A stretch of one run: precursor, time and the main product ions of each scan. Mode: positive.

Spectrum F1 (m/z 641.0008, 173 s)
| m/z | rel. int. |
|---|---|
| 191.990 | 35 |
| 307.961 | 34 |
| 316.946 | 39 |
| 350.133 | 38 |
| 484.232 | 35 |
| 508.998 | 39 |
| 518.994 | 34 |
| 539.896 | 38 |
| 602.016 | 100 |
| 637.964 | 37 |

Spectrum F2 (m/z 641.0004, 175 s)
| m/z | rel. int. |
|---|---|
| 349.962 | 41 |
| 385.912 | 36 |
| 391.025 | 38 |
| 445.104 | 34 |
| 518.034 | 42 |
| 528.987 | 35 |
| 602.021 | 86 |
| 603.021 | 100 |
| 604.029 | 35 |
| 609.150 | 33 |

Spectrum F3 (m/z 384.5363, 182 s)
| m/z | rel. int. |
|---|---|
| 84.046 | 33 |
| 101.075 | 28 |
| 110.072 | 100 |
| 155.092 | 25 |
| 156.098 | 24 |
| 183.148 | 26 |
| 235.118 | 48 |
| 250.101 | 24 |
| 259.133 | 36 |
| 363.168 | 37 |

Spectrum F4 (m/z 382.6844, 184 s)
| m/z | rel. int. |
|---|---|
| 110.072 | 100 |
| 155.094 | 42 |
| 209.095 | 24 |
| 217.132 | 28 |
| 235.119 | 26 |
| 259.134 | 41 |
| 266.124 | 38 |
| 315.155 | 20 |
| 346.165 | 20 |
| 363.174 | 20 |

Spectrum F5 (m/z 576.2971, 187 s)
| m/z | rel. int. |
|---|---|
| 155.091 | 26 |
| 217.124 | 53 |
| 226.121 | 30 |
| 235.122 | 38 |
| 249.095 | 28 |
| 314.170 | 100 |
| 331.159 | 33 |
| 363.178 | 42 |
| 428.211 | 34 |
| 429.222 | 27 |

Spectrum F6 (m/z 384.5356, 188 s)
| m/z | rel. int. |
|---|---|
| 101.073 | 20 |
| 110.072 | 100 |
| 155.092 | 32 |
| 208.106 | 20 |
| 209.093 | 18 |
| 217.121 | 22 |
| 249.096 | 25 |
| 259.136 | 20 |
| 266.125 | 57 |
| 363.177 | 19 |

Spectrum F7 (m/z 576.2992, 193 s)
| m/z | rel. int. |
|---|---|
| 110.074 | 46 |
| 120.082 | 28 |
| 155.091 | 42 |
| 217.118 | 100 |
| 226.118 | 35 |
| 235.118 | 39 |
| 314.170 | 71 |
| 331.163 | 29 |
| 363.175 | 28 |
| 428.212 | 35 |

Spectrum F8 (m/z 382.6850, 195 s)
| m/z | rel. int. |
|---|---|
| 110.072 | 100 |
| 147.113 | 25 |
| 155.093 | 62 |
| 167.082 | 30 |
| 195.076 | 28 |
| 196.060 | 27 |
| 217.131 | 28 |
| 235.116 | 25 |
| 244.164 | 58 |
| 266.126 | 48 |

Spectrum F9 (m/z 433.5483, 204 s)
| m/z | rel. int. |
|---|---|
| 169.131 | 67 |
| 217.118 | 100 |
| 221.102 | 62 |
| 233.132 | 61 |
| 235.119 | 71 |
| 285.101 | 73 |
| 298.176 | 51 |
| 310.143 | 50 |
| 324.140 | 62 |
| 388.167 | 59 |

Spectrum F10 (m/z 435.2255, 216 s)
| m/z | rel. int. |
|---|---|
| 110.073 | 16 |
| 141.103 | 25 |
| 152.109 | 19 |
| 169.133 | 99 |
| 181.100 | 17 |
| 233.130 | 100 |
| 261.124 | 14 |
| 298.176 | 71 |
| 310.140 | 17 |
| 318.146 | 14 |

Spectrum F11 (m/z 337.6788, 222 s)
| m/z | rel. int. |
|---|---|
| 130.051 | 50 |
| 136.076 | 47 |
| 143.119 | 60 |
| 147.077 | 56 |
| 171.113 | 9 |
| 227.102 | 26 |
| 233.128 | 70 |
| 234.131 | 9 |
| 244.129 | 100 |
| 261.122 | 17 |

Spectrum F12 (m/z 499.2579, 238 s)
| m/z | rel. int. |
|---|---|
| 110.072 | 59 |
| 181.098 | 24 |
| 191.081 | 28 |
| 217.118 | 100 |
| 314.169 | 65 |
| 346.149 | 69 |
| 363.177 | 46 |
| 446.211 | 27 |
| 474.207 | 86 |
| 475.211 | 28 |

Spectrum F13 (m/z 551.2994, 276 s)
| m/z | rel. int. |
|---|---|
| 141.103 | 13 |
| 155.118 | 28 |
| 183.114 | 17 |
| 200.140 | 100 |
| 215.139 | 29 |
| 228.134 | 13 |
| 229.154 | 53 |
| 326.207 | 60 |
| 437.735 | 20 |
| 438.237 | 11 |

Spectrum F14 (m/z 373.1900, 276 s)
| m/z | rel. int. |
|---|---|
| 110.072 | 57 |
| 120.082 | 57 |
| 136.076 | 100 |
| 155.118 | 19 |
| 169.133 | 52 |
| 197.128 | 32 |
| 223.155 | 31 |
| 233.127 | 35 |
| 251.151 | 38 |
| 261.122 | 44 |

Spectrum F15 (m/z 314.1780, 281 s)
| m/z | rel. int. |
|---|---|
| 120.082 | 37 |
| 127.087 | 11 |
| 132.080 | 5 |
| 155.082 | 13 |
| 183.148 | 5 |
| 217.133 | 100 |
| 218.138 | 18 |
| 245.127 | 44 |
| 246.130 | 7 |
| 302.148 | 8 |

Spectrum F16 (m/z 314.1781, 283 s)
| m/z | rel. int. |
|---|---|
| 110.071 | 14 |
| 120.082 | 48 |
| 127.087 | 17 |
| 155.079 | 31 |
| 155.102 | 10 |
| 217.134 | 100 |
| 218.138 | 15 |
| 234.162 | 11 |
| 245.128 | 33 |
| 246.131 | 12 |

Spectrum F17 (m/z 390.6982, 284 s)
| m/z | rel. int. |
|---|---|
| 120.081 | 33 |
| 143.119 | 62 |
| 199.108 | 35 |
| 217.134 | 35 |
| 227.103 | 40 |
| 229.118 | 33 |
| 267.098 | 57 |
| 285.120 | 51 |
| 344.180 | 44 |
| 382.173 | 100 |

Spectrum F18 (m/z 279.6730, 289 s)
| m/z | rel. int. |
|---|---|
| 115.056 | 27 |
| 116.058 | 10 |
| 143.050 | 19 |
| 171.044 | 100 |
| 172.048 | 15 |
| 189.067 | 11 |
| 199.074 | 36 |
| 200.039 | 13 |
| 217.065 | 13 |
| 219.056 | 11 |

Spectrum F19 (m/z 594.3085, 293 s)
| m/z | rel. int. |
|---|---|
| 136.077 | 79 |
| 155.082 | 91 |
| 183.149 | 93 |
| 235.144 | 67 |
| 240.171 | 69 |
| 245.130 | 62 |
| 252.133 | 68 |
| 317.145 | 90 |
| 337.223 | 100 |
| 365.216 | 74 |

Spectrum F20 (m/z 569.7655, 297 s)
| m/z | rel. int. |
|---|---|
| 136.076 | 60 |
| 394.192 | 27 |
| 441.215 | 89 |
| 441.715 | 49 |
| 473.273 | 28 |
| 525.258 | 100 |
| 525.758 | 75 |
| 526.262 | 42 |
| 561.250 | 22 |
| 569.764 | 34 |

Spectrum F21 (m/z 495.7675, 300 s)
| m/z | rel. int. |
|---|---|
| 136.077 | 95 |
| 146.097 | 88 |
| 155.083 | 91 |
| 183.149 | 100 |
| 211.141 | 42 |
| 217.136 | 67 |
| 243.147 | 55 |
| 245.129 | 73 |
| 263.138 | 47 |
| 337.222 | 83 |

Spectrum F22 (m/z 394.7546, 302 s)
| m/z | rel. int. |
|---|---|
| 110.072 | 52 |
| 166.062 | 93 |
| 209.140 | 19 |
| 220.108 | 33 |
| 229.155 | 41 |
| 233.139 | 16 |
| 237.134 | 100 |
| 261.133 | 29 |
| 350.218 | 39 |
| 376.195 | 27 |

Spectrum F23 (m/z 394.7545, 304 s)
| m/z | rel. int. |
|---|---|
| 110.073 | 58 |
| 166.061 | 47 |
| 220.108 | 22 |
| 223.153 | 26 |
| 229.155 | 29 |
| 233.141 | 24 |
| 237.134 | 100 |
| 279.144 | 21 |
| 348.167 | 22 |
| 350.217 | 33 |

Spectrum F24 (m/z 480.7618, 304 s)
| m/z | rel. int. |
|---|---|
| 136.076 | 100 |
| 155.081 | 55 |
| 169.133 | 37 |
| 183.149 | 53 |
| 197.129 | 45 |
| 217.134 | 73 |
| 235.143 | 66 |
| 245.128 | 62 |
| 310.211 | 42 |
| 399.202 | 38 |

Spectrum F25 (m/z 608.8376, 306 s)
| m/z | rel. int. |
|---|---|
| 110.072 | 26 |
| 136.076 | 24 |
| 155.082 | 31 |
| 183.150 | 46 |
| 215.136 | 25 |
| 217.133 | 48 |
| 229.154 | 100 |
| 230.113 | 55 |
| 245.127 | 38 |
| 337.222 | 26 |

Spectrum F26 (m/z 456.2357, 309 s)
| m/z | rel. int. |
|---|---|
| 136.077 | 100 |
| 137.079 | 7 |
| 217.135 | 5 |
| 229.154 | 8 |
| 235.144 | 15 |
| 286.174 | 7 |
| 292.126 | 11 |
| 383.228 | 6 |
| 405.209 | 10 |
| 439.193 | 13 |

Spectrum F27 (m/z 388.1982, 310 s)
| m/z | rel. int. |
|---|---|
| 171.149 | 100 |
| 177.102 | 89 |
| 197.128 | 47 |
| 297.142 | 84 |
| 318.110 | 75 |
| 320.143 | 72 |
| 346.676 | 47 |
| 361.664 | 70 |
| 368.667 | 53 |
| 386.174 | 62 |

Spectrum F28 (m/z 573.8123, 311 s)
| m/z | rel. int. |
|---|---|
| 171.150 | 76 |
| 199.144 | 32 |
| 217.134 | 28 |
| 227.103 | 25 |
| 245.129 | 23 |
| 342.180 | 23 |
| 344.180 | 21 |
| 426.216 | 40 |
| 474.743 | 100 |
| 475.243 | 56 |

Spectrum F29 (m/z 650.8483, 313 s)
| m/z | rel. int. |
|---|---|
| 120.082 | 55 |
| 155.080 | 47 |
| 173.130 | 46 |
| 183.149 | 80 |
| 185.163 | 59 |
| 229.151 | 45 |
| 230.113 | 100 |
| 244.130 | 72 |
| 245.131 | 53 |
| 337.223 | 64 |

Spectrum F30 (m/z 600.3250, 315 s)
| m/z | rel. int. |
|---|---|
| 136.076 | 77 |
| 155.082 | 58 |
| 183.149 | 47 |
| 212.102 | 75 |
| 213.086 | 42 |
| 217.133 | 81 |
| 245.128 | 40 |
| 329.180 | 67 |
| 337.221 | 100 |
| 365.217 | 62 |

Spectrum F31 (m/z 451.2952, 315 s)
| m/z | rel. int. |
|---|---|
| 110.072 | 100 |
| 120.081 | 88 |
| 183.147 | 58 |
| 199.106 | 43 |
| 217.134 | 56 |
| 227.102 | 42 |
| 229.153 | 95 |
| 245.126 | 43 |
| 251.149 | 50 |
| 350.217 | 54 |

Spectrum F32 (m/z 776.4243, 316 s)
| m/z | rel. int. |
|---|---|
| 197.127 | 18 |
| 215.138 | 16 |
| 217.133 | 16 |
| 229.155 | 19 |
| 230.113 | 19 |
| 245.114 | 100 |
| 246.118 | 19 |
| 296.198 | 20 |
| 331.161 | 20 |
| 583.321 | 26 |

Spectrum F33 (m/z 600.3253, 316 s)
| m/z | rel. int. |
|---|---|
| 136.077 | 77 |
| 155.083 | 71 |
| 171.113 | 100 |
| 212.105 | 61 |
| 217.131 | 82 |
| 229.152 | 64 |
| 329.181 | 59 |
| 337.225 | 64 |
| 342.178 | 64 |
| 344.178 | 59 |

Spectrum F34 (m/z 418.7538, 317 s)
| m/z | rel. int. |
|---|---|
| 110.073 | 100 |
| 116.073 | 16 |
| 120.081 | 30 |
| 178.136 | 38 |
| 183.151 | 41 |
| 207.114 | 18 |
| 211.145 | 23 |
| 223.155 | 71 |
| 229.153 | 18 |
| 251.149 | 74 |

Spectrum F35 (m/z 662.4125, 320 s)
| m/z | rel. int. |
|---|---|
| 169.134 | 55 |
| 185.165 | 42 |
| 197.126 | 51 |
| 211.144 | 26 |
| 229.154 | 100 |
| 244.130 | 33 |
| 245.114 | 29 |
| 363.180 | 42 |
| 407.204 | 32 |
| 476.261 | 35 |

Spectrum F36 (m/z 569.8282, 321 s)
| m/z | rel. int. |
|---|---|
| 120.081 | 69 |
| 183.150 | 55 |
| 185.165 | 54 |
| 211.143 | 75 |
| 217.132 | 61 |
| 227.101 | 72 |
| 229.154 | 55 |
| 244.129 | 74 |
| 245.117 | 100 |
| 472.289 | 60 |

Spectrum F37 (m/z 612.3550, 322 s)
| m/z | rel. int. |
|---|---|
| 120.081 | 37 |
| 171.149 | 92 |
| 199.108 | 45 |
| 199.144 | 100 |
| 227.102 | 54 |
| 245.127 | 33 |
| 342.181 | 45 |
| 344.181 | 64 |
| 455.264 | 33 |
| 583.323 | 54 |

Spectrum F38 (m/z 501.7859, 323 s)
| m/z | rel. int. |
|---|---|
| 136.076 | 51 |
| 155.081 | 31 |
| 183.148 | 23 |
| 185.164 | 40 |
| 211.143 | 27 |
| 217.134 | 42 |
| 229.154 | 100 |
| 245.128 | 28 |
| 286.175 | 19 |
| 383.229 | 23 |

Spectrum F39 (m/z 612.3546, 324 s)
| m/z | rel. int. |
|---|---|
| 171.149 | 65 |
| 199.108 | 57 |
| 199.144 | 100 |
| 217.133 | 30 |
| 227.102 | 72 |
| 298.211 | 29 |
| 342.178 | 44 |
| 344.181 | 90 |
| 455.259 | 59 |
| 583.322 | 42 |

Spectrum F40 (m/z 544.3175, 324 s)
| m/z | rel. int. |
|---|---|
| 110.071 | 70 |
| 116.072 | 68 |
| 127.087 | 74 |
| 155.082 | 100 |
| 173.129 | 57 |
| 183.150 | 52 |
| 201.124 | 62 |
| 229.155 | 86 |
| 348.201 | 48 |
| 392.228 | 47 |

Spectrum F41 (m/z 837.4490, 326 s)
| m/z | rel. int. |
|---|---|
| 197.130 | 32 |
| 199.107 | 20 |
| 230.114 | 85 |
| 231.116 | 19 |
| 244.131 | 30 |
| 296.197 | 29 |
| 331.160 | 28 |
| 344.180 | 100 |
| 345.186 | 22 |
| 395.265 | 21 |

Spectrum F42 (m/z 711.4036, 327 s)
| m/z | rel. int. |
|---|---|
| 199.108 | 45 |
| 227.102 | 56 |
| 229.118 | 18 |
| 298.176 | 25 |
| 344.180 | 100 |
| 345.184 | 21 |
| 397.243 | 35 |
| 455.263 | 15 |
| 496.312 | 25 |
| 583.323 | 30 |

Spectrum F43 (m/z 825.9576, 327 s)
| m/z | rel. int. |
|---|---|
| 199.108 | 43 |
| 227.104 | 68 |
| 229.117 | 38 |
| 230.114 | 55 |
| 244.127 | 44 |
| 296.196 | 38 |
| 331.163 | 42 |
| 344.180 | 100 |
| 583.321 | 70 |
| 725.414 | 38 |

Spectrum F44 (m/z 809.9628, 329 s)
| m/z | rel. int. |
|---|---|
| 195.112 | 5 |
| 200.141 | 8 |
| 228.136 | 5 |
| 263.139 | 40 |
| 264.141 | 8 |
| 308.196 | 5 |
| 360.191 | 100 |
| 361.193 | 24 |
| 537.302 | 5 |
| 638.349 | 6 |

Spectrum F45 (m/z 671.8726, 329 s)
| m/z | rel. int. |
|---|---|
| 169.133 | 84 |
| 197.129 | 99 |
| 198.133 | 26 |
| 227.102 | 34 |
| 296.196 | 100 |
| 326.170 | 17 |
| 342.177 | 17 |
| 344.180 | 29 |
| 367.269 | 19 |
| 395.265 | 31 |

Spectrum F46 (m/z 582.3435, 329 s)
| m/z | rel. int. |
|---|---|
| 110.071 | 26 |
| 136.077 | 33 |
| 147.078 | 32 |
| 183.150 | 39 |
| 211.145 | 53 |
| 229.155 | 100 |
| 231.124 | 35 |
| 244.129 | 67 |
| 245.127 | 27 |
| 348.198 | 25 |

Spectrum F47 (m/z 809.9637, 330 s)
| m/z | rel. int. |
|---|---|
| 197.128 | 6 |
| 200.140 | 7 |
| 263.139 | 56 |
| 264.142 | 8 |
| 308.197 | 7 |
| 360.191 | 100 |
| 361.194 | 27 |
| 362.199 | 6 |
| 459.253 | 5 |
| 638.349 | 10 |

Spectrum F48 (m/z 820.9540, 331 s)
| m/z | rel. int. |
|---|---|
| 200.139 | 36 |
| 229.155 | 15 |
| 230.115 | 10 |
| 252.136 | 12 |
| 263.140 | 38 |
| 264.143 | 11 |
| 360.191 | 100 |
| 361.195 | 17 |
| 707.387 | 21 |
| 707.896 | 25 |

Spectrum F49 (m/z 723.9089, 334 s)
| m/z | rel. int. |
|---|---|
| 136.076 | 84 |
| 211.143 | 40 |
| 217.133 | 100 |
| 229.153 | 60 |
| 235.143 | 49 |
| 245.127 | 47 |
| 263.135 | 63 |
| 326.204 | 35 |
| 356.711 | 34 |
| 615.356 | 64 |

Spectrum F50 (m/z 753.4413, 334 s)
| m/z | rel. int. |
|---|---|
| 183.152 | 15 |
| 211.143 | 14 |
| 217.135 | 13 |
| 229.152 | 18 |
| 230.113 | 12 |
| 263.139 | 46 |
| 360.190 | 100 |
| 361.196 | 28 |
| 523.343 | 13 |
| 523.810 | 15 |

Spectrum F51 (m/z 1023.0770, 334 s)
| m/z | rel. int. |
|---|---|
| 244.132 | 9 |
| 263.141 | 17 |
| 264.141 | 12 |
| 340.160 | 7 |
| 360.191 | 100 |
| 361.192 | 29 |
| 453.248 | 11 |
| 459.261 | 7 |
| 635.354 | 9 |
| 653.365 | 12 |

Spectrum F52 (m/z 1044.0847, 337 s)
| m/z | rel. int. |
|---|---|
| 245.113 | 100 |
| 246.117 | 9 |
| 342.179 | 13 |
| 355.158 | 7 |
| 455.269 | 8 |
| 583.320 | 21 |
| 584.331 | 10 |
| 827.428 | 31 |
| 828.430 | 15 |
| 1032.616 | 10 |

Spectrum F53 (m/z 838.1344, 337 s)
| m/z | rel. int. |
|---|---|
| 245.113 | 100 |
| 246.117 | 13 |
| 340.161 | 17 |
| 342.179 | 11 |
| 453.241 | 19 |
| 455.263 | 16 |
| 583.324 | 31 |
| 584.325 | 11 |
| 821.423 | 13 |
| 828.430 | 14 |

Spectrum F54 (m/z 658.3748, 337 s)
| m/z | rel. int. |
|---|---|
| 169.132 | 20 |
| 229.154 | 21 |
| 245.113 | 100 |
| 246.117 | 21 |
| 247.129 | 23 |
| 342.182 | 31 |
| 455.265 | 33 |
| 583.319 | 53 |
| 584.320 | 24 |
| 640.352 | 20 |

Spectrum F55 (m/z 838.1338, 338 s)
| m/z | rel. int. |
|---|---|
| 245.114 | 100 |
| 246.119 | 20 |
| 340.162 | 24 |
| 342.181 | 17 |
| 453.244 | 21 |
| 583.322 | 36 |
| 638.349 | 14 |
| 653.358 | 20 |
| 821.421 | 22 |
| 827.431 | 16 |

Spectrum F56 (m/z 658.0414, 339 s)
| m/z | rel. int. |
|---|---|
| 120.084 | 18 |
| 169.136 | 16 |
| 195.112 | 15 |
| 197.121 | 12 |
| 217.133 | 24 |
| 245.115 | 100 |
| 342.179 | 19 |
| 455.266 | 17 |
| 472.289 | 15 |
| 583.320 | 17 |

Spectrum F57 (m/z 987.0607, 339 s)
| m/z | rel. int. |
|---|---|
| 245.114 | 100 |
| 342.179 | 15 |
| 373.170 | 13 |
| 472.290 | 13 |
| 555.326 | 13 |
| 583.323 | 25 |
| 584.329 | 17 |
| 827.431 | 23 |
| 828.434 | 14 |
| 984.476 | 13 |

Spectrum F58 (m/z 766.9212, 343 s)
| m/z | rel. int. |
|---|---|
| 169.134 | 50 |
| 199.107 | 30 |
| 227.102 | 56 |
| 310.139 | 44 |
| 344.180 | 100 |
| 381.212 | 55 |
| 409.208 | 96 |
| 455.265 | 33 |
| 508.275 | 66 |
| 583.322 | 70 |

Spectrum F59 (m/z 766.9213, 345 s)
| m/z | rel. int. |
|---|---|
| 169.133 | 49 |
| 197.127 | 44 |
| 199.108 | 31 |
| 342.184 | 28 |
| 344.182 | 74 |
| 381.210 | 31 |
| 409.206 | 100 |
| 480.281 | 29 |
| 508.275 | 59 |
| 583.320 | 48 |

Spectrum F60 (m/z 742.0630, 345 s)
| m/z | rel. int. |
|---|---|
| 126.056 | 19 |
| 155.120 | 27 |
| 183.114 | 22 |
| 183.146 | 31 |
| 195.112 | 24 |
| 200.139 | 100 |
| 211.146 | 22 |
| 228.136 | 57 |
| 343.193 | 19 |
| 666.010 | 22 |

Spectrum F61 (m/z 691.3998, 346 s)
| m/z | rel. int. |
|---|---|
| 183.148 | 47 |
| 199.109 | 62 |
| 211.143 | 54 |
| 227.103 | 49 |
| 229.116 | 61 |
| 245.126 | 55 |
| 342.180 | 50 |
| 344.181 | 100 |
| 583.324 | 84 |
| 584.322 | 47 |

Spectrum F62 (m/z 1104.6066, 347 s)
| m/z | rel. int. |
|---|---|
| 199.107 | 21 |
| 200.136 | 34 |
| 227.102 | 49 |
| 228.136 | 24 |
| 344.179 | 100 |
| 583.327 | 23 |
| 926.503 | 30 |
| 991.043 | 35 |
| 991.547 | 24 |
| 1101.596 | 30 |

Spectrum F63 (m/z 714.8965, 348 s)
| m/z | rel. int. |
|---|---|
| 155.080 | 42 |
| 183.151 | 24 |
| 229.154 | 100 |
| 230.150 | 21 |
| 244.129 | 23 |
| 245.109 | 35 |
| 286.176 | 55 |
| 383.229 | 95 |
| 441.249 | 25 |
| 605.321 | 24 |

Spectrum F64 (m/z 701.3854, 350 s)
| m/z | rel. int. |
|---|---|
| 155.081 | 65 |
| 183.148 | 50 |
| 211.144 | 29 |
| 229.155 | 100 |
| 286.173 | 52 |
| 302.147 | 28 |
| 383.229 | 51 |
| 384.235 | 28 |
| 512.281 | 24 |
| 644.005 | 35 |

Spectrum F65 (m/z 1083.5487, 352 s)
| m/z | rel. int. |
|---|---|
| 312.156 | 16 |
| 365.218 | 18 |
| 581.346 | 16 |
| 609.339 | 16 |
| 676.367 | 12 |
| 719.333 | 14 |
| 772.409 | 12 |
| 839.432 | 16 |
| 840.477 | 12 |
| 1083.548 | 100 |

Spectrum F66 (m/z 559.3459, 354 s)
| m/z | rel. int. |
|---|---|
| 136.079 | 16 |
| 140.147 | 12 |
| 204.138 | 44 |
| 205.145 | 11 |
| 229.153 | 56 |
| 244.127 | 12 |
| 303.206 | 100 |
| 304.207 | 15 |
| 337.224 | 13 |
| 381.178 | 13 |

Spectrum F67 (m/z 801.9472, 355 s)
| m/z | rel. int. |
|---|---|
| 198.134 | 12 |
| 199.077 | 19 |
| 229.153 | 14 |
| 263.138 | 23 |
| 296.197 | 15 |
| 342.194 | 11 |
| 360.190 | 100 |
| 361.192 | 13 |
| 493.282 | 14 |
| 594.317 | 10 |

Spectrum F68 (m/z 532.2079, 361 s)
| m/z | rel. int. |
|---|---|
| 171.045 | 39 |
| 172.049 | 5 |
| 181.065 | 6 |
| 199.075 | 100 |
| 200.079 | 20 |
| 256.097 | 15 |
| 257.097 | 7 |
| 283.106 | 5 |
| 300.068 | 8 |
| 301.067 | 6 |

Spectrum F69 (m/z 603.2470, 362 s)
| m/z | rel. int. |
|---|---|
| 110.098 | 13 |
| 141.104 | 14 |
| 147.923 | 13 |
| 156.081 | 13 |
| 167.074 | 13 |
| 199.075 | 100 |
| 256.095 | 27 |
| 257.105 | 13 |
| 341.917 | 13 |
| 415.131 | 15 |

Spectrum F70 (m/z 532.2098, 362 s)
| m/z | rel. int. |
|---|---|
| 160.044 | 7 |
| 171.044 | 34 |
| 172.048 | 7 |
| 181.064 | 16 |
| 199.076 | 100 |
| 200.080 | 25 |
| 256.097 | 18 |
| 257.099 | 4 |
| 283.106 | 5 |
| 300.068 | 5 |

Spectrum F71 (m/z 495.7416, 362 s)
| m/z | rel. int. |
|---|---|
| 110.074 | 11 |
| 171.044 | 84 |
| 181.065 | 16 |
| 195.087 | 16 |
| 199.076 | 100 |
| 200.077 | 12 |
| 211.144 | 18 |
| 223.158 | 14 |
| 251.149 | 19 |
| 308.170 | 12 |

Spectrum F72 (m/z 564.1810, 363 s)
| m/z | rel. int. |
|---|---|
| 113.074 | 13 |
| 120.081 | 14 |
| 171.043 | 28 |
| 172.048 | 13 |
| 181.063 | 15 |
| 199.075 | 100 |
| 200.077 | 22 |
| 256.097 | 12 |
| 337.097 | 13 |
| 342.181 | 14 |

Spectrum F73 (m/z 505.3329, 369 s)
| m/z | rel. int. |
|---|---|
| 116.020 | 3 |
| 136.077 | 3 |
| 147.049 | 5 |
| 199.075 | 5 |
| 213.124 | 4 |
| 275.036 | 3 |
| 324.887 | 3 |
| 392.155 | 4 |
| 409.019 | 3 |
| 505.333 | 100 |

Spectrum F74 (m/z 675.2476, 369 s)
| m/z | rel. int. |
|---|---|
| 171.044 | 16 |
| 199.075 | 100 |
| 200.078 | 24 |
| 229.151 | 7 |
| 231.162 | 5 |
| 255.114 | 9 |
| 283.112 | 14 |
| 376.227 | 9 |
| 415.134 | 9 |
| 462.954 | 5 |

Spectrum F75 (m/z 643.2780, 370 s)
| m/z | rel. int. |
|---|---|
| 171.046 | 17 |
| 199.076 | 90 |
| 200.079 | 8 |
| 229.155 | 69 |
| 230.115 | 12 |
| 230.157 | 14 |
| 256.097 | 100 |
| 257.100 | 22 |
| 300.069 | 15 |
| 415.131 | 11 |

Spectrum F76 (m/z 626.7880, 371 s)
| m/z | rel. int. |
|---|---|
| 199.075 | 42 |
| 229.148 | 25 |
| 230.114 | 32 |
| 256.098 | 43 |
| 269.950 | 17 |
| 365.216 | 23 |
| 542.002 | 28 |
| 623.032 | 41 |
| 624.033 | 100 |
| 625.034 | 29 |

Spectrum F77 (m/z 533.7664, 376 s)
| m/z | rel. int. |
|---|---|
| 147.077 | 9 |
| 160.040 | 8 |
| 171.045 | 41 |
| 181.067 | 9 |
| 199.075 | 100 |
| 200.078 | 20 |
| 227.099 | 10 |
| 244.128 | 27 |
| 256.095 | 19 |
| 316.132 | 9 |

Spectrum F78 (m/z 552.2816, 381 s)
| m/z | rel. int. |
|---|---|
| 110.071 | 20 |
| 160.039 | 13 |
| 171.044 | 61 |
| 195.087 | 13 |
| 199.076 | 100 |
| 200.078 | 14 |
| 223.155 | 19 |
| 229.155 | 43 |
| 230.155 | 13 |
| 251.147 | 20 |

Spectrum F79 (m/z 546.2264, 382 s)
| m/z | rel. int. |
|---|---|
| 171.043 | 29 |
| 199.075 | 100 |
| 231.102 | 13 |
| 235.123 | 13 |
| 256.101 | 14 |
| 257.098 | 13 |
| 265.092 | 12 |
| 277.084 | 15 |
| 283.104 | 13 |
| 337.009 | 24 |

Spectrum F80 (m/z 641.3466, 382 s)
| m/z | rel. int. |
|---|---|
| 171.047 | 66 |
| 172.039 | 44 |
| 199.076 | 100 |
| 209.090 | 31 |
| 217.131 | 44 |
| 227.102 | 38 |
| 229.154 | 34 |
| 245.118 | 31 |
| 256.095 | 34 |
| 472.287 | 53 |

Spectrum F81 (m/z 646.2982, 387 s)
| m/z | rel. int. |
|---|---|
| 160.039 | 7 |
| 171.044 | 22 |
| 172.052 | 6 |
| 181.066 | 10 |
| 199.076 | 100 |
| 200.080 | 27 |
| 256.096 | 39 |
| 257.100 | 15 |
| 300.075 | 7 |
| 644.013 | 28 |

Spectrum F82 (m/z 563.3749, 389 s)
| m/z | rel. int. |
|---|---|
| 177.113 | 3 |
| 188.150 | 3 |
| 217.140 | 3 |
| 226.125 | 3 |
| 227.103 | 4 |
| 254.976 | 3 |
| 275.118 | 3 |
| 303.090 | 3 |
| 306.794 | 3 |
| 563.375 | 100 |

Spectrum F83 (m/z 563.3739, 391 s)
| m/z | rel. int. |
|---|---|
| 132.116 | 5 |
| 181.117 | 5 |
| 218.131 | 5 |
| 229.124 | 7 |
| 398.899 | 5 |
| 434.789 | 5 |
| 468.836 | 5 |
| 478.014 | 4 |
| 518.084 | 5 |
| 563.375 | 100 |

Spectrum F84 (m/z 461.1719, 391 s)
| m/z | rel. int. |
|---|---|
| 104.110 | 6 |
| 143.050 | 8 |
| 171.044 | 42 |
| 172.050 | 12 |
| 181.067 | 11 |
| 197.058 | 6 |
| 199.076 | 100 |
| 200.079 | 9 |
| 295.138 | 6 |
| 297.883 | 5 |

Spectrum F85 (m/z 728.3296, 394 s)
| m/z | rel. int. |
|---|---|
| 199.075 | 77 |
| 200.078 | 17 |
| 201.119 | 10 |
| 256.097 | 100 |
| 257.102 | 14 |
| 258.100 | 13 |
| 283.111 | 13 |
| 300.074 | 15 |
| 415.133 | 15 |
| 644.007 | 13 |

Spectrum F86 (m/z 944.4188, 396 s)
| m/z | rel. int. |
|---|---|
| 160.041 | 18 |
| 199.075 | 57 |
| 229.155 | 100 |
| 230.159 | 18 |
| 256.095 | 38 |
| 274.154 | 19 |
| 302.151 | 14 |
| 473.274 | 20 |
| 530.297 | 63 |
| 557.239 | 16 |

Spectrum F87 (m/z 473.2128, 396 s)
| m/z | rel. int. |
|---|---|
| 160.043 | 12 |
| 171.044 | 93 |
| 172.049 | 20 |
| 181.065 | 26 |
| 199.076 | 100 |
| 200.078 | 29 |
| 217.063 | 13 |
| 217.134 | 15 |
| 229.154 | 78 |
| 256.095 | 14 |

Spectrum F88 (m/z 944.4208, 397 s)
| m/z | rel. int. |
|---|---|
| 199.076 | 67 |
| 217.133 | 13 |
| 229.155 | 100 |
| 230.157 | 16 |
| 256.097 | 33 |
| 274.155 | 21 |
| 473.273 | 18 |
| 529.244 | 16 |
| 530.296 | 32 |
| 557.238 | 12 |

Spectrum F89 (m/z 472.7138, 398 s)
| m/z | rel. int. |
|---|---|
| 160.043 | 10 |
| 171.044 | 100 |
| 172.047 | 16 |
| 181.066 | 10 |
| 199.075 | 85 |
| 200.081 | 11 |
| 212.102 | 8 |
| 217.132 | 17 |
| 229.155 | 41 |
| 256.096 | 12 |

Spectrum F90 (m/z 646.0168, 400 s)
| m/z | rel. int. |
|---|---|
| 100.950 | 9 |
| 164.061 | 8 |
| 171.049 | 11 |
| 178.181 | 8 |
| 199.078 | 19 |
| 201.083 | 8 |
| 264.051 | 9 |
| 400.819 | 8 |
| 435.793 | 8 |
| 644.008 | 100 |

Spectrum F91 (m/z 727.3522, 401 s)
| m/z | rel. int. |
|---|---|
| 116.071 | 28 |
| 183.149 | 73 |
| 211.144 | 54 |
| 292.199 | 27 |
| 374.158 | 100 |
| 375.165 | 42 |
| 402.156 | 67 |
| 403.156 | 37 |
| 499.203 | 25 |
| 644.005 | 24 |

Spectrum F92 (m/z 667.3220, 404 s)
| m/z | rel. int. |
|---|---|
| 92.035 | 12 |
| 99.028 | 15 |
| 187.107 | 11 |
| 264.113 | 91 |
| 265.115 | 14 |
| 292.109 | 100 |
| 293.110 | 27 |
| 293.158 | 11 |
| 539.994 | 11 |
| 622.031 | 43 |

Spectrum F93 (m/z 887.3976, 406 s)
| m/z | rel. int. |
|---|---|
| 199.077 | 20 |
| 217.132 | 37 |
| 229.154 | 100 |
| 230.155 | 15 |
| 256.096 | 52 |
| 353.150 | 9 |
| 376.224 | 8 |
| 473.275 | 35 |
| 474.275 | 10 |
| 500.222 | 9 |

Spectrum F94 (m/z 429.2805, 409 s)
| m/z | rel. int. |
|---|---|
| 95.109 | 12 |
| 133.063 | 17 |
| 135.082 | 20 |
| 177.010 | 13 |
| 250.932 | 13 |
| 266.908 | 12 |
| 306.950 | 12 |
| 309.061 | 13 |
| 369.972 | 12 |
| 429.282 | 100 |

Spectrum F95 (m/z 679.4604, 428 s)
| m/z | rel. int. |
|---|---|
| 175.145 | 5 |
| 287.012 | 5 |
| 437.197 | 6 |
| 439.186 | 5 |
| 472.787 | 4 |
| 539.987 | 4 |
| 598.541 | 5 |
| 671.740 | 5 |
| 677.443 | 5 |
| 679.458 | 100 |

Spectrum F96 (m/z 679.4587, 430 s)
| m/z | rel. int. |
|---|---|
| 117.091 | 8 |
| 124.078 | 10 |
| 291.203 | 9 |
| 299.003 | 8 |
| 379.132 | 8 |
| 403.067 | 9 |
| 534.998 | 8 |
| 539.957 | 8 |
| 622.033 | 17 |
| 679.457 | 100 |

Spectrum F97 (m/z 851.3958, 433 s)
| m/z | rel. int. |
|---|---|
| 182.895 | 14 |
| 277.038 | 11 |
| 411.125 | 12 |
| 434.251 | 11 |
| 437.193 | 100 |
| 438.191 | 48 |
| 439.192 | 23 |
| 439.269 | 12 |
| 741.714 | 11 |
| 795.075 | 11 |

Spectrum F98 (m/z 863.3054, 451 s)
| m/z | rel. int. |
|---|---|
| 80.953 | 8 |
| 242.284 | 77 |
| 243.287 | 17 |
| 244.291 | 7 |
| 348.948 | 6 |
| 512.975 | 6 |
| 593.755 | 8 |
| 622.031 | 100 |
| 623.031 | 21 |
| 624.027 | 9 |

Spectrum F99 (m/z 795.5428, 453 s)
| m/z | rel. int. |
|---|---|
| 115.960 | 4 |
| 116.074 | 5 |
| 171.112 | 4 |
| 194.893 | 4 |
| 198.975 | 7 |
| 415.489 | 4 |
| 426.206 | 4 |
| 466.064 | 4 |
| 702.903 | 4 |
| 795.540 | 100 |

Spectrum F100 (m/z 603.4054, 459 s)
| m/z | rel. int. |
|---|---|
| 80.953 | 12 |
| 231.057 | 8 |
| 248.927 | 9 |
| 283.216 | 10 |
| 288.226 | 7 |
| 303.876 | 10 |
| 322.991 | 8 |
| 328.779 | 7 |
| 421.912 | 8 |
| 603.406 | 100 |

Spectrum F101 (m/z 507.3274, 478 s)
| m/z | rel. int. |
|---|---|
| 107.101 | 10 |
| 155.067 | 12 |
| 171.024 | 10 |
| 209.079 | 10 |
| 244.926 | 13 |
| 277.243 | 14 |
| 357.245 | 11 |
| 408.742 | 12 |
| 505.337 | 13 |
| 507.328 | 100 |

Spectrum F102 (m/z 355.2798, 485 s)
| m/z | rel. int. |
|---|---|
| 96.925 | 13 |
| 117.076 | 10 |
| 131.085 | 10 |
| 149.118 | 11 |
| 161.096 | 12 |
| 230.139 | 11 |
| 231.217 | 14 |
| 313.332 | 10 |
| 353.263 | 17 |
| 355.280 | 100 |

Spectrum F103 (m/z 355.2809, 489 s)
| m/z | rel. int. |
|---|---|
| 87.024 | 5 |
| 99.064 | 6 |
| 117.070 | 6 |
| 148.086 | 8 |
| 165.135 | 5 |
| 198.072 | 6 |
| 230.142 | 10 |
| 311.218 | 5 |
| 351.164 | 6 |
| 355.281 | 100 |

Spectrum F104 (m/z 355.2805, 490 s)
| m/z | rel. int. |
|---|---|
| 112.042 | 9 |
| 118.076 | 7 |
| 121.098 | 6 |
| 165.109 | 7 |
| 176.059 | 9 |
| 197.170 | 7 |
| 229.082 | 7 |
| 231.171 | 8 |
| 271.170 | 7 |
| 355.280 | 100 |

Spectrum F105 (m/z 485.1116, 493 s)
| m/z | rel. int. |
|---|---|
| 90.070 | 11 |
| 126.975 | 13 |
| 158.918 | 12 |
| 225.060 | 23 |
| 226.043 | 22 |
| 227.040 | 36 |
| 288.013 | 11 |
| 300.060 | 19 |
| 301.059 | 15 |
| 485.111 | 100 |

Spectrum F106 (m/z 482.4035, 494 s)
| m/z | rel. int. |
|---|---|
| 149.047 | 18 |
| 223.063 | 71 |
| 224.065 | 24 |
| 225.043 | 73 |
| 226.045 | 40 |
| 281.052 | 24 |
| 299.061 | 100 |
| 300.061 | 15 |
| 301.064 | 26 |
| 355.072 | 28 |

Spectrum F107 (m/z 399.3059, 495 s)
| m/z | rel. int. |
|---|---|
| 92.130 | 12 |
| 96.919 | 10 |
| 115.965 | 13 |
| 126.960 | 10 |
| 164.925 | 10 |
| 192.988 | 10 |
| 245.194 | 10 |
| 279.169 | 13 |
| 364.658 | 10 |
| 399.305 | 100 |

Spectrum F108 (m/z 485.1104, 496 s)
| m/z | rel. int. |
|---|---|
| 87.047 | 100 |
| 89.061 | 95 |
| 164.933 | 77 |
| 169.034 | 79 |
| 228.198 | 73 |
| 229.106 | 73 |
| 230.984 | 100 |
| 271.147 | 84 |
| 284.247 | 80 |
| 284.744 | 84 |

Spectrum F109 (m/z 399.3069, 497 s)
| m/z | rel. int. |
|---|---|
| 80.948 | 9 |
| 133.973 | 9 |
| 193.998 | 8 |
| 200.919 | 9 |
| 218.196 | 9 |
| 254.919 | 11 |
| 269.947 | 11 |
| 321.282 | 10 |
| 321.311 | 9 |
| 399.308 | 100 |

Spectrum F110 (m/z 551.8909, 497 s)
| m/z | rel. int. |
|---|---|
| 73.029 | 68 |
| 117.091 | 79 |
| 175.138 | 100 |
| 179.137 | 62 |
| 229.175 | 53 |
| 237.014 | 48 |
| 266.775 | 52 |
| 297.266 | 47 |
| 302.001 | 48 |
| 389.247 | 62 |

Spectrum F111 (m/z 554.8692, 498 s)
| m/z | rel. int. |
|---|---|
| 99.081 | 17 |
| 117.059 | 13 |
| 133.086 | 20 |
| 144.080 | 15 |
| 233.180 | 15 |
| 279.000 | 13 |
| 360.214 | 13 |
| 367.140 | 15 |
| 551.628 | 17 |
| 554.867 | 100 |

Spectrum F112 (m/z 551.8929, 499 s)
| m/z | rel. int. |
|---|---|
| 138.905 | 83 |
| 176.059 | 91 |
| 256.161 | 83 |
| 327.199 | 77 |
| 374.929 | 82 |
| 378.227 | 80 |
| 381.155 | 81 |
| 389.249 | 100 |
| 391.867 | 80 |
| 492.147 | 83 |

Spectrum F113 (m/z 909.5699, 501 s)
| m/z | rel. int. |
|---|---|
| 124.087 | 9 |
| 140.069 | 10 |
| 203.129 | 7 |
| 225.074 | 9 |
| 427.208 | 8 |
| 490.768 | 7 |
| 502.797 | 9 |
| 508.608 | 9 |
| 730.249 | 7 |
| 909.571 | 100 |

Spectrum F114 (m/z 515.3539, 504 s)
| m/z | rel. int. |
|---|---|
| 161.060 | 4 |
| 176.091 | 4 |
| 265.896 | 4 |
| 276.105 | 4 |
| 298.028 | 3 |
| 337.959 | 3 |
| 425.284 | 3 |
| 458.968 | 4 |
| 501.238 | 3 |
| 515.354 | 100 |

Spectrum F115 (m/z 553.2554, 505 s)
| m/z | rel. int. |
|---|---|
| 133.086 | 5 |
| 230.876 | 2 |
| 232.122 | 2 |
| 239.147 | 2 |
| 327.198 | 2 |
| 419.181 | 7 |
| 420.184 | 5 |
| 468.531 | 2 |
| 551.636 | 3 |
| 553.256 | 100 |

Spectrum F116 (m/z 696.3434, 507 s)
| m/z | rel. int. |
|---|---|
| 337.023 | 10 |
| 393.085 | 18 |
| 394.089 | 14 |
| 525.180 | 22 |
| 581.242 | 100 |
| 582.244 | 27 |
| 583.249 | 19 |
| 637.306 | 46 |
| 638.309 | 28 |
| 659.286 | 85 |

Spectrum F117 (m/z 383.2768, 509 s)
| m/z | rel. int. |
|---|---|
| 87.054 | 11 |
| 100.079 | 8 |
| 139.113 | 7 |
| 230.003 | 6 |
| 251.147 | 7 |
| 273.739 | 6 |
| 305.281 | 7 |
| 338.339 | 6 |
| 381.272 | 6 |
| 383.276 | 100 |

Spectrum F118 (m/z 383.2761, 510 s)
| m/z | rel. int. |
|---|---|
| 82.946 | 13 |
| 89.076 | 10 |
| 107.012 | 14 |
| 115.082 | 8 |
| 117.072 | 9 |
| 172.070 | 8 |
| 283.059 | 9 |
| 295.825 | 9 |
| 346.246 | 8 |
| 383.275 | 100 |

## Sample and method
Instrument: maxis
Preparation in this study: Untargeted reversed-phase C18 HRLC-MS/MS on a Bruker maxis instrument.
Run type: medium control
Medium: CA-MHB
Study: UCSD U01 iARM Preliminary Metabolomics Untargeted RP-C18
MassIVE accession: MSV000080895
